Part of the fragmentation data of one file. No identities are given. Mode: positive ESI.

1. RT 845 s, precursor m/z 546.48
366.00: 100.0% / 364.97: 99.8% / 455.76: 39.3% / 527.10: 39.0% / 528.21: 36.3% / 529.13: 30.8% / 500.92: 11.0% / 454.87: 10.8% / 443.21: 9.6% / 303.12: 8.7% / 375.20: 8.3% / 511.08: 8.0% / 429.30: 7.9% / 499.20: 7.6% / 530.23: 7.6% / 230.03: 7.6% / 486.02: 7.0% / 202.97: 6.7%

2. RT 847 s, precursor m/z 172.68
154.97: 100.0% / 130.94: 41.4% / 154.00: 39.9% / 145.02: 19.6% / 126.99: 19.4% / 125.97: 15.2% / 129.95: 14.1% / 111.97: 13.5% / 155.99: 12.9% / 115.96: 10.9% / 114.01: 8.2% / 136.91: 7.4% / 112.94: 6.8% / 143.92: 6.4% / 135.96: 6.0% / 128.13: 5.4% / 157.99: 4.6% / 160.70: 3.8%

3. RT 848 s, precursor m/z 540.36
521.98: 100.0% / 523.01: 52.6% / 521.16: 52.3% / 365.00: 51.9% / 196.90: 39.9% / 360.13: 36.8% / 377.00: 31.4% / 495.00: 25.8% / 449.76: 17.4% / 505.92: 16.9% / 378.00: 14.4% / 492.98: 14.2% / 358.95: 13.4% / 524.02: 12.2% / 496.11: 12.0% / 338.19: 11.9% / 379.11: 11.6% / 493.90: 11.3%

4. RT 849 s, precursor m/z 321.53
303.02: 100.0% / 304.04: 69.2% / 278.96: 53.6% / 260.93: 40.5% / 192.92: 37.8% / 302.01: 24.9% / 293.01: 18.8% / 276.11: 17.4% / 262.06: 12.0% / 277.01: 11.4% / 305.10: 10.3% / 249.05: 6.8% / 275.04: 6.6% / 278.01: 5.8% / 151.02: 5.4% / 259.97: 4.8% / 274.18: 4.7% / 312.26: 4.6%

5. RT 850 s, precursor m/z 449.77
402.91: 100.0% / 380.97: 85.0% / 365.01: 32.8% / 432.12: 23.2% / 382.01: 22.7% / 403.95: 20.1% / 222.86: 17.2% / 431.14: 14.8% / 360.10: 9.4% / 430.12: 9.2% / 388.80: 8.4% / 286.97: 7.7% / 226.76: 7.6% / 365.98: 6.5% / 329.09: 5.3% / 414.25: 5.3% / 288.06: 5.1% / 432.99: 4.9%

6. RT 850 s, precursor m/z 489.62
285.00: 100.0% / 471.17: 76.9% / 284.03: 73.4% / 470.18: 65.1% / 472.17: 54.1% / 327.00: 52.5% / 338.08: 27.4% / 360.16: 19.8% / 388.21: 19.1% / 357.18: 16.4% / 371.12: 16.2% / 428.97: 14.1% / 266.94: 13.9% / 373.10: 13.6% / 445.08: 13.4% / 259.99: 13.2% / 400.14: 12.4% / 308.92: 12.0%

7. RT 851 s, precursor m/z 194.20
175.06: 100.0% / 123.01: 70.7% / 175.96: 28.9% / 151.89: 22.1% / 148.08: 21.2% / 176.93: 17.8% / 183.92: 16.5% / 138.06: 15.0% / 166.97: 14.6% / 137.13: 14.6% / 134.93: 13.4% / 133.04: 12.3% / 152.88: 12.1% / 165.99: 11.1% / 149.99: 11.0% / 165.03: 9.9% / 147.02: 9.1% / 184.90: 8.4%

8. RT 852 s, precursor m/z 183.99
164.97: 100.0% / 165.94: 63.7% / 141.87: 25.5% / 154.91: 22.8% / 104.90: 19.2% / 139.99: 17.1% / 122.97: 9.6% / 138.08: 7.4% / 136.98: 7.1% / 155.94: 6.6% / 167.93: 6.2% / 152.93: 5.5% / 97.04: 4.5% / 173.96: 4.4% / 122.05: 3.8% / 126.94: 3.6% / 174.80: 3.5% / 159.77: 3.2%

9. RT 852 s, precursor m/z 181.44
164.93: 100.0% / 163.00: 49.1% / 135.92: 25.2% / 120.93: 19.2% / 135.02: 16.5% / 163.96: 12.1% / 138.96: 10.4% / 95.96: 8.5% / 137.02: 6.4% / 122.92: 5.6% / 121.97: 5.0% / 139.93: 4.2% / 153.07: 4.2% / 154.09: 4.1% / 137.95: 3.9% / 95.01: 3.3% / 124.98: 2.1% / 145.02: 2.0%

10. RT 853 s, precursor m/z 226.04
209.00: 100.0% / 206.94: 15.7% / 208.04: 14.5% / 178.97: 5.4% / 164.91: 5.0% / 134.85: 5.0% / 197.06: 4.1% / 195.02: 3.4% / 181.89: 3.4% / 209.99: 3.3% / 128.99: 3.1% / 180.95: 2.3% / 179.97: 2.2% / 177.92: 2.2% / 84.13: 1.7% / 167.02: 1.6% / 165.96: 1.5% / 191.10: 1.5%

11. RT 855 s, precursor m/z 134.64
115.94: 100.0% / 87.97: 48.9% / 106.97: 21.6% / 116.93: 16.5% / 105.97: 16.1% / 88.96: 9.9% / 85.99: 7.0% / 92.99: 6.1% / 104.96: 5.2% / 92.03: 4.8% / 86.98: 4.3% / 73.97: 4.0% / 90.98: 2.7% / 72.93: 2.2% / 115.23: 2.1% / 125.04: 1.8% / 78.95: 1.5% / 81.00: 1.2%

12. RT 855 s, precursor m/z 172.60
153.91: 100.0% / 154.93: 74.7% / 111.97: 40.1% / 129.91: 30.1% / 131.01: 29.3% / 125.87: 27.3% / 112.82: 18.4% / 145.06: 16.0% / 126.90: 12.6% / 87.94: 11.9% / 113.88: 8.8% / 127.99: 7.9% / 143.99: 7.7% / 60.07: 7.5% / 71.11: 6.8% / 116.00: 6.7% / 128.98: 6.6% / 84.07: 5.8%

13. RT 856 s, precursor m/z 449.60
402.86: 100.0% / 380.93: 78.0% / 364.99: 27.1% / 222.82: 20.3% / 432.05: 19.3% / 431.08: 16.4% / 403.86: 16.0% / 381.92: 13.3% / 359.02: 11.1% / 430.03: 10.6% / 359.92: 7.8% / 414.13: 4.9% / 388.94: 4.4% / 406.14: 3.9% / 328.96: 3.9% / 268.94: 3.8% / 342.25: 3.7% / 330.07: 3.5%

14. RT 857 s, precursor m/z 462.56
444.07: 100.0% / 316.00: 96.2% / 445.15: 65.6% / 443.14: 49.0% / 147.02: 42.6% / 372.96: 19.9% / 300.95: 18.5% / 418.19: 17.7% / 333.11: 16.6% / 365.19: 16.0% / 401.51: 14.4% / 334.06: 14.2% / 347.10: 12.0% / 417.17: 12.0% / 425.12: 9.3% / 419.07: 9.2% / 300.11: 9.1% / 348.20: 9.1%

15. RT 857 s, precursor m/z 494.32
475.17: 100.0% / 476.12: 70.9% / 449.12: 21.8% / 305.00: 21.7% / 477.12: 16.6% / 378.06: 15.1% / 450.10: 15.0% / 365.07: 14.7% / 433.02: 14.4% / 331.12: 14.3% / 447.12: 13.5% / 363.95: 13.4% / 403.84: 13.4% / 290.97: 13.0% / 381.19: 12.2% / 379.01: 11.8% / 357.19: 11.7% / 434.05: 11.0%

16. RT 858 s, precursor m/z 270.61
253.02: 100.0% / 211.02: 26.9% / 252.03: 21.1% / 253.99: 17.2% / 210.01: 13.8% / 234.99: 12.3% / 228.02: 8.6% / 224.94: 8.2% / 228.99: 7.3% / 165.97: 5.6% / 224.02: 5.5% / 212.03: 4.7% / 226.97: 4.7% / 225.97: 4.0% / 154.87: 3.1% / 127.92: 2.9% / 193.08: 2.7% / 158.14: 2.4%

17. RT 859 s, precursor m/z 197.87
154.02: 100.0% / 179.97: 91.1% / 179.02: 27.7% / 180.95: 22.6% / 162.89: 20.8% / 168.99: 14.4% / 84.94: 12.9% / 152.05: 12.2% / 113.92: 7.7% / 154.98: 7.2% / 137.87: 6.2% / 72.08: 6.1% / 150.96: 6.0% / 153.10: 6.0% / 138.91: 5.6% / 110.96: 5.2% / 169.92: 5.0% / 83.99: 5.0%

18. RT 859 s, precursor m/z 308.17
288.98: 100.0% / 290.03: 52.3% / 175.02: 51.2% / 290.96: 43.5% / 246.95: 29.9% / 263.01: 23.6% / 248.96: 19.2% / 130.08: 17.4% / 250.99: 16.9% / 264.02: 16.6% / 261.17: 16.1% / 298.53: 14.9% / 247.92: 14.6% / 265.05: 14.6% / 190.94: 14.6% / 299.07: 14.0% / 210.91: 13.1% / 194.94: 12.6%

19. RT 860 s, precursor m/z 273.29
255.00: 100.0% / 155.95: 80.1% / 263.92: 78.3% / 254.01: 52.7% / 191.95: 37.8% / 201.01: 37.1% / 213.00: 31.3% / 115.95: 27.5% / 262.96: 25.2% / 256.06: 19.4% / 211.99: 15.8% / 158.91: 14.9% / 264.57: 13.3% / 182.99: 12.9% / 227.01: 12.7% / 229.03: 10.6% / 226.07: 10.5% / 228.01: 10.2%

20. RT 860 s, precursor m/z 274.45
264.60: 100.0% / 256.03: 84.8% / 255.10: 66.3% / 256.99: 39.1% / 192.47: 35.8% / 215.08: 30.7% / 231.99: 27.2% / 202.13: 22.1% / 213.04: 22.1% / 238.01: 19.9% / 183.80: 15.6% / 243.45: 13.0% / 228.08: 12.8% / 231.04: 12.7% / 156.12: 12.4% / 201.09: 11.3% / 157.10: 11.2% / 174.88: 10.9%

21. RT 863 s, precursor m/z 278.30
259.02: 100.0% / 147.90: 28.5% / 260.01: 19.7% / 249.07: 6.9% / 261.00: 6.6% / 231.04: 6.3% / 235.08: 4.4% / 231.99: 4.3% / 234.03: 4.3% / 146.96: 3.6% / 129.95: 3.6% / 262.06: 2.5% / 233.04: 2.5% / 188.91: 2.3% / 148.93: 2.3% / 268.87: 2.1% / 203.07: 2.0% / 217.10: 2.0%

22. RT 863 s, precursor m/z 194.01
174.97: 100.0% / 122.98: 86.0% / 151.88: 25.0% / 167.02: 24.7% / 175.95: 21.6% / 147.93: 19.9% / 150.95: 18.2% / 124.85: 17.4% / 146.99: 16.6% / 148.90: 14.5% / 136.94: 12.1% / 152.95: 12.0% / 166.04: 10.1% / 165.01: 9.3% / 135.00: 9.2% / 162.99: 9.1% / 183.97: 8.6% / 184.81: 7.6%

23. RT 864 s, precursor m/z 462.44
444.13: 100.0% / 443.05: 76.1% / 316.02: 59.5% / 146.97: 53.2% / 445.10: 42.4% / 333.11: 21.4% / 300.96: 19.1% / 418.12: 17.2% / 416.11: 14.2% / 419.17: 12.6% / 327.96: 11.9% / 341.85: 11.8% / 417.05: 11.4% / 344.00: 11.4% / 371.44: 11.3% / 330.07: 11.0% / 403.08: 10.8% / 347.12: 10.5%

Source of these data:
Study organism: Data from multiple bacteria
MS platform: LTQ FT
Preparation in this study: Direct infusion of bacterial extracts or nanoDESI-MS/MS sampling from agar cultures on LTQ FT instrument.
Run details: method: nanoDESI-MS/MS direct sampling; medium: ISP2 agar
Title: Molecular networking as a dereplication strategy -Figure 4
